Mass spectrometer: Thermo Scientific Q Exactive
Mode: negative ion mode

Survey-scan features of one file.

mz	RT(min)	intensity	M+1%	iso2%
207.956	3.16	6.2e4	-	-
147.030	3.16	6.1e4	-	-
160.070	3.16	5.1e4	-	-
142.996	3.16	5.0e4	-	-
177.040	3.16	4.7e4	-	-
170.046	3.16	3.9e4	-	-
80.965	3.16	3.7e4	-	-
333.043	3.16	3.4e4	-	-
245.066	3.16	3.3e4	-	-
173.082	3.17	3.3e5	11	-
173.045	3.17	1.8e5	-	-
238.039	3.17	1.8e5	-	-
189.077	3.17	1.7e5	-	-
201.040	3.17	7.8e4	-	-
179.056	3.17	6.8e4	-	-
124.991	3.17	5.8e4	-	-
249.098	3.17	5.1e4	-	-
167.002	3.17	3.8e4	-	-
219.051	3.17	3.2e4	-	-
140.072	3.17	3.1e4	-	-
124.051	3.18	2.2e5	-	-
201.077	3.18	2.0e5	-	-
265.083	3.18	1.3e5	-	-
143.035	3.18	8.9e4	-	-
93.035	3.18	8.7e4	-	-
94.030	3.18	7.6e4	-	-
121.972	3.18	6.3e4	-	-
149.061	3.18	5.2e4	-	-
166.018	3.18	5.2e4	-	-
247.082	3.18	4.5e4	-	-
273.098	3.18	4.4e4	-	-
225.023	3.18	3.0e4	-	-
136.892	3.19	1.3e5	-	-
261.098	3.19	4.9e4	-	-
180.030	3.19	3.7e4	-	-
99.045	3.20	1.6e5	-	-
138.971	3.20	8.4e4	-	-
135.895	3.20	4.8e4	-	-
210.008	3.20	4.0e4	-	-
76.970	3.20	3.9e4	-	-
187.107	3.20	3.3e4	-	-
91.030	3.20	3.2e4	-	-
83.001	3.21	7.3e4	-	-
233.155	3.21	7.0e4	-	-
371.020	3.21	4.9e4	-	-
220.028	3.21	4.2e4	-	-
190.108	3.21	3.0e4	-	-
115.077	3.22	2.6e5	-	-
181.966	3.22	7.4e4	-	-
269.212	3.22	5.9e4	-	-
131.071	3.23	1.7e5	-	-
246.005	3.23	1.1e5	-	-
183.066	3.23	6.6e4	-	-
271.119	3.23	3.6e4	-	-
182.009	3.23	3.6e4	-	-
158.009	3.24	1.1e5	-	-
257.139	3.24	4.7e4	-	-
158.072	3.24	4.3e4	-	-
146.054	3.24	3.4e4	-	-
287.150	3.24	3.0e4	-	-
140.035	3.25	9.9e4	-	-
184.025	3.25	6.9e4	-	-
152.035	3.25	5.3e4	-	-
241.217	3.25	4.9e4	-	-
169.051	3.25	4.6e4	-	-
175.061	3.26	2.2e5	-	-
131.084	3.26	2.0e5	-	-
281.248	3.26	8.8e4	-	-
430.390	3.26	7.7e4	-	-
166.996	3.26	6.9e4	-	-
229.992	3.26	4.5e4	-	-
402.359	3.26	3.8e4	-	-
375.202	3.26	3.5e4	-	-
223.028	3.26	3.1e4	-	-
405.213	3.26	3.0e4	-	-
253.086	3.27	2.0e5	-	-
293.176	3.27	1.3e5	-	-
213.077	3.27	6.7e4	-	-
202.072	3.27	5.5e4	-	-
105.046	3.27	4.2e4	-	-
298.156	3.27	3.6e4	-	-
137.072	3.27	3.4e4	-	-
180.041	3.27	3.2e4	-	-
227.129	3.27	3.1e4	-	-
96.046	3.28	7.3e4	-	-
145.071	3.28	6.0e4	-	-
213.094	3.28	5.5e4	-	-
156.005	3.28	5.1e4	-	-
136.991	3.28	4.6e4	-	-
100.040	3.28	3.9e4	-	-
519.347	3.28	3.1e4	-	-
106.041	3.29	1.5e5	-	-
109.041	3.29	1.3e5	-	-
299.202	3.29	7.5e4	-	-
112.052	3.29	3.5e4	-	-
87.045	3.30	1.6e5	-	-
113.989	3.30	3.6e4	-	-
129.075	3.30	3.3e4	-	-
312.172	3.31	9.4e4	-	-
379.197	3.31	3.8e4	-	-
325.184	3.32	3.3e5	-	-
114.936	3.32	1.6e5	-	-
226.075	3.32	7.5e4	-	-
82.041	3.32	7.3e4	-	-
205.160	3.32	7.0e4	-	-
213.186	3.32	4.1e4	-	-
226.012	3.32	3.9e4	-	-
120.017	3.32	3.7e4	-	-
269.249	3.32	3.3e4	-	-
248.999	3.32	3.1e4	-	-
131.035	3.33	3.6e5	7	-
297.153	3.33	2.1e5	-	-
185.082	3.33	2.1e5	-	-
82.030	3.33	1.6e5	-	-
141.070	3.33	1.5e5	-	-
265.075	3.33	1.4e5	-	-
156.001	3.33	1.1e5	-	-
180.033	3.33	5.2e4	-	-
254.034	3.33	4.7e4	-	-
250.145	3.33	3.6e4	-	-
157.006	3.33	3.6e4	-	-
118.023	3.33	3.6e4	-	-
186.104	3.34	2.2e5	-	-
126.056	3.34	2.0e5	-	-
170.080	3.34	3.7e4	-	-
242.078	3.34	3.1e4	-	-
139.998	3.34	3.0e4	-	-
199.170	3.35	2.2e5	-	-
297.243	3.35	7.9e4	-	-
326.188	3.35	6.6e4	-	-
144.959	3.35	5.5e4	-	-
196.011	3.35	4.0e4	-	-
121.073	3.35	3.8e4	-	-
294.094	3.35	3.6e4	-	-
166.984	3.35	3.6e4	-	-
255.197	3.35	3.2e4	-	-
132.992	3.35	3.0e4	-	-
151.040	3.36	1.6e5	-	-
140.964	3.36	1.4e5	-	-
339.200	3.36	6.2e4	-	-
130.109	3.37	3.2e4	-	-
188.046	3.37	3.0e4	-	-
156.998	3.38	7.3e4	-	-
119.947	3.38	5.1e4	-	-
327.181	3.38	3.0e4	-	-
245.043	3.39	1.9e5	-	-
140.963	3.39	1.6e5	-	-
162.049	3.39	3.5e4	-	-
301.217	3.40	7.6e4	-	-
83.050	3.40	3.9e4	-	-
115.007	3.40	3.3e4	-	-
226.996	3.40	3.2e4	-	-
391.197	3.40	3.1e4	-	-
192.105	3.41	3.3e4	-	-
114.936	3.42	1.9e5	-	-
129.092	3.42	1.1e5	-	-
183.963	3.44	3.0e4	-	-
161.936	3.45	4.4e4	-	-
241.156	3.45	4.0e4	-	-
200.174	3.45	3.6e4	-	-
125.061	3.46	4.9e4	-	-
163.024	3.46	3.4e4	-	-
72.009	3.46	3.2e4	-	-
236.096	3.46	3.1e4	-	-
271.228	3.47	4.1e4	-	-
141.092	3.47	4.1e4	-	-
80.917	3.49	4.0e4	-	-
176.984	3.49	3.9e4	-	-
141.071	3.50	1.7e5	-	-
193.108	3.50	3.5e4	-	-
124.052	3.51	1.2e5	-	-
155.108	3.51	3.6e4	-	-
130.039	3.52	1.7e5	-	-
230.047	3.53	7.9e4	-	-
177.092	3.53	4.3e4	-	-
120.988	3.53	3.7e4	-	-
157.123	3.54	3.4e5	-	-
140.963	3.55	1.8e5	-	-
101.061	3.55	1.7e5	-	-
123.963	3.55	1.0e5	-	-
83.050	3.55	3.8e4	-	-
460.330	3.55	3.0e4	-	-
143.108	3.56	2.3e5	-	-
211.134	3.57	5.5e4	-	-
141.070	3.58	1.9e5	-	-
114.936	3.58	1.8e5	-	-
124.051	3.58	1.2e5	-	-
142.925	3.58	3.5e4	-	-
117.929	3.59	3.9e4	-	-
140.994	3.60	5.9e4	-	-
83.001	3.60	5.4e4	-	-
185.155	3.61	5.7e4	-	-
277.084	3.61	3.0e4	-	-
171.139	3.62	1.7e5	-	-
164.058	3.63	7.8e4	-	-
78.919	3.63	3.3e4	-	-
114.936	3.64	1.8e5	-	-
181.135	3.65	6.8e4	-	-
311.975	3.68	3.2e4	-	-
143.991	3.70	5.1e4	-	-
204.971	3.70	4.2e4	-	-
130.134	3.71	2.0e5	-	-
140.964	3.72	2.0e5	-	-
227.202	3.72	8.5e4	-	-
151.061	3.74	6.7e4	-	-
165.034	3.75	2.6e5	-	-
141.071	3.75	2.0e5	-	-
269.964	3.75	4.5e4	-	-
124.052	3.76	2.7e5	-	-
83.049	3.76	6.2e4	-	-
246.981	3.77	3.5e4	-	-
130.039	3.78	2.2e5	-	-
124.052	3.80	2.1e5	-	-
130.135	3.80	1.9e5	-	-
123.989	3.80	4.8e4	-	-
376.968	3.82	3.8e4	-	-
206.942	3.84	5.2e4	-	-
86.025	3.85	4.2e4	-	-
114.936	3.86	1.8e5	-	-
83.001	3.86	6.2e4	-	-
396.019	3.86	3.2e4	-	-
150.023	3.87	1.4e5	-	-
99.020	3.88	3.0e4	-	-
125.007	3.89	3.3e5	-	-
184.098	3.89	8.4e4	-	-
521.033	3.89	6.7e4	-	-
499.051	3.89	4.7e4	-	-
564.997	3.89	4.3e4	-	-
353.007	3.89	3.4e4	-	-
158.127	3.89	3.4e4	-	-
176.093	3.89	2.3e5	9	-
106.981	3.89	1.1e5	-	-
111.947	3.89	5.2e4	-	-
137.987	3.89	4.6e4	-	-
251.018	3.89	4.3e4	-	-
140.963	3.90	2.2e5	-	-
103.004	3.90	1.7e5	-	-
418.001	3.90	1.1e5	-	-
81.953	3.90	6.0e4	-	-
543.015	3.90	5.8e4	-	-
119.934	3.90	4.0e4	-	-
457.993	3.90	3.0e4	-	-
164.035	3.91	2.4e5	-	-
125.004	3.91	1.4e5	-	-
208.025	3.92	4.3e4	-	-
114.936	3.93	1.9e5	-	-
124.991	3.93	1.1e5	-	-
83.049	3.93	5.1e4	-	-
180.145	3.93	3.2e4	-	-
187.003	3.93	3.0e4	-	-
119.050	3.94	7.0e4	-	-
187.072	3.94	6.7e4	-	-
138.020	3.95	3.2e5	-	-
163.040	3.95	8.0e4	-	-
327.063	3.95	5.6e4	-	-
124.051	3.96	3.0e5	-	-
141.070	3.96	1.8e5	-	-
310.996	3.96	6.3e4	-	-
183.992	3.96	3.4e4	-	-
211.000	3.98	1.7e5	-	-
183.005	3.99	3.4e5	9	-
180.030	3.99	1.0e5	-	-
156.060	4.00	3.0e4	-	-
202.049	4.01	3.1e4	-	-
114.936	4.02	2.0e5	-	-
83.001	4.02	4.9e4	-	-
124.052	4.03	3.3e5	-	-
262.070	4.03	8.8e4	-	-
116.112	4.04	5.1e4	-	-
114.936	4.07	2.0e5	-	-
130.040	4.08	6.2e4	-	-
105.961	4.08	6.1e4	-	-
148.906	4.09	9.0e4	-	-
130.135	4.11	6.2e4	-	-
140.994	4.13	5.7e4	-	-
140.963	4.14	2.6e5	-	-
123.963	4.14	1.9e5	-	-
168.013	4.14	1.6e5	-	-
121.032	4.14	7.3e4	-	-
167.016	4.14	6.7e4	-	-
123.989	4.19	7.0e4	-	-
116.031	4.22	1.1e5	-	-
148.906	4.23	1.2e5	-	-
159.939	4.23	1.2e5	-	-
226.019	4.23	5.6e4	-	-
311.975	4.23	5.3e4	-	-
246.003	4.23	4.5e4	-	-
163.015	4.23	3.6e4	-	-
210.016	4.26	7.4e4	-	-
108.022	4.27	3.6e4	-	-
151.023	4.28	5.0e4	-	-
118.969	4.30	3.8e4	-	-
222.016	4.31	2.5e5	-	-
141.071	4.31	2.5e5	-	-
116.112	4.31	1.8e5	-	-
164.000	4.31	4.4e4	-	-
130.135	4.31	3.3e4	-	-
131.013	4.33	3.3e4	-	-
140.963	4.34	3.0e5	-	-
253.031	4.34	5.8e4	-	-
148.906	4.35	2.0e5	-	-
103.025	4.35	1.0e5	-	-
291.145	4.35	7.6e4	-	-
380.156	4.35	3.1e4	-	-
222.096	4.36	1.0e5	-	-
122.025	4.36	9.2e4	-	-
221.100	4.36	4.6e4	-	-
317.160	4.37	9.7e4	-	-
119.947	4.37	4.6e4	-	-
170.082	4.37	3.8e4	-	-
225.052	4.37	3.7e4	-	-
460.330	4.37	3.4e4	-	-
203.056	4.37	3.2e4	-	-
235.119	4.37	3.0e4	-	-
191.108	4.37	3.0e4	-	-
255.026	4.37	3.0e4	-	-
127.040	4.38	1.4e5	-	-
120.980	4.38	7.0e4	-	-
98.949	4.38	4.2e4	-	-
180.041	4.38	4.0e4	-	-
127.015	4.38	4.0e4	-	-
212.031	4.38	3.5e4	-	-
193.025	4.38	3.1e4	-	-
120.976	4.38	3.1e4	-	-
110.976	4.38	3.0e4	-	-
114.936	4.39	2.9e5	-	-
95.025	4.39	8.7e4	-	-
147.066	4.39	7.4e4	-	-
148.040	4.39	6.5e4	-	-
178.089	4.39	6.2e4	-	-
110.025	4.39	5.9e4	-	-
167.071	4.39	5.1e4	-	-
139.015	4.39	4.7e4	-	-
375.202	4.39	4.5e4	-	-
118.078	4.39	4.5e4	-	-
168.030	4.39	4.5e4	-	-
176.984	4.39	4.3e4	-	-
153.092	4.39	3.8e4	-	-
141.030	4.39	3.7e4	-	-
196.011	4.39	3.4e4	-	-
118.969	4.39	3.2e4	-	-
162.020	4.39	3.2e4	-	-
123.963	4.40	3.4e5	-	-
273.134	4.40	7.6e4	-	-
289.129	4.40	6.9e4	-	-
83.001	4.40	6.1e4	-	-
299.150	4.40	5.2e4	-	-
379.197	4.40	4.8e4	-	-
261.134	4.40	4.6e4	-	-
281.108	4.40	4.5e4	-	-
319.176	4.40	4.4e4	-	-
368.156	4.40	4.4e4	-	-
109.030	4.40	4.3e4	-	-
117.078	4.40	3.8e4	-	-
123.045	4.40	3.3e4	-	-
352.213	4.40	3.1e4	-	-
134.866	4.41	3.6e5	-	-
114.056	4.41	2.9e5	-	-
166.014	4.41	2.4e5	-	-
277.129	4.41	1.6e5	-	-
123.057	4.41	1.3e5	-	-
305.161	4.41	1.2e5	-	-
163.024	4.41	1.1e5	-	-
161.885	4.41	7.8e4	-	-
333.156	4.41	7.8e4	-	-
191.020	4.41	7.5e4	-	-
87.020	4.41	6.6e4	-	-
275.150	4.41	5.6e4	-	-
405.213	4.41	4.9e4	-	-
315.145	4.41	4.8e4	-	-
195.077	4.41	4.4e4	-	-
224.031	4.41	3.5e4	-	-
83.050	4.41	3.4e4	-	-
146.054	4.41	3.4e4	-	-
236.096	4.41	3.3e4	-	-
257.103	4.41	3.2e4	-	-
223.028	4.41	3.1e4	-	-
151.076	4.41	3.0e4	-	-
198.075	4.42	3.0e5	-	-
159.887	4.42	1.9e5	-	-
215.051	4.42	1.4e5	-	-
217.108	4.42	9.8e4	-	-
150.921	4.42	6.9e4	-	-
108.046	4.42	5.8e4	-	-
136.017	4.42	5.4e4	-	-
198.954	4.42	5.1e4	-	-
321.155	4.42	4.9e4	-	-
152.919	4.42	3.9e4	-	-
163.988	4.42	3.8e4	-	-
185.093	4.42	3.4e4	-	-
205.004	4.42	3.3e4	-	-
197.049	4.42	3.3e4	-	-
163.046	4.42	3.3e4	-	-
200.093	4.42	3.2e4	-	-
224.166	4.42	3.1e4	-	-
96.009	4.42	3.1e4	-	-
163.882	4.42	3.0e4	-	-
124.984	4.43	3.5e5	-	-
141.070	4.43	3.1e5	-	-
138.988	4.43	2.3e5	-	-
